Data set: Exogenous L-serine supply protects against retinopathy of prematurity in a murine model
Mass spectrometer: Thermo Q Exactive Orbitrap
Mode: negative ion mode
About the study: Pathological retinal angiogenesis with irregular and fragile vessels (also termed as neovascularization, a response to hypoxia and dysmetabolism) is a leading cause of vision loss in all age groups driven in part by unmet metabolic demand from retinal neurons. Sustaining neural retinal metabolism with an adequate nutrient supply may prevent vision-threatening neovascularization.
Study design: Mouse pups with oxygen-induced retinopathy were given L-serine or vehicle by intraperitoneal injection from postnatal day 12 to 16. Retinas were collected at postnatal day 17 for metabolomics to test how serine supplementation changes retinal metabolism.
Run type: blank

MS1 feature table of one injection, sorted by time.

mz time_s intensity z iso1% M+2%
214.832 208 2.8e4 - - -
205.831 208 2.3e4 - - -
210.912 208 1.9e4 - - -
139.006 208 1.8e4 - - -
165.054 208 1.7e4 - - -
100.984 208 1.6e4 - - -
235.952 208 1.4e4 - - -
197.992 208 9.0e3 - - -
129.054 209 1.9e4 - - -
233.923 209 1.7e4 - - -
90.970 209 1.3e4 - - -
234.920 211 1.1e4 - - -
156.954 211 7.8e3 - - -
135.030 212 3.6e4 - - -
118.992 212 7.2e3 - - -
137.023 213 1.8e4 - - -
204.912 213 1.1e4 - - -
629.262 213 1.0e4 - - -
151.039 213 8.8e3 - - -
254.910 215 1.4e4 - - -
134.972 216 1.7e4 - - -
195.087 216 9.8e3 - - -
216.920 216 7.7e3 - - -
82.048 216 7.3e3 - - -
166.975 217 2.5e4 - - -
78.386 217 1.9e4 - - -
217.091 217 1.6e4 - - -
190.061 217 1.6e4 - - -
244.083 217 1.5e4 - - -
276.099 217 1.1e4 - - -
170.081 217 1.1e4 - - -
254.103 217 1.0e4 - - -
94.996 218 2.5e4 - - -
121.028 218 2.1e4 - - -
169.969 218 1.8e4 - - -
121.989 218 1.4e4 - - -
217.108 218 1.3e4 - - -
157.316 218 1.2e4 - - -
100.683 218 1.0e4 - - -
200.949 218 9.1e3 - - -
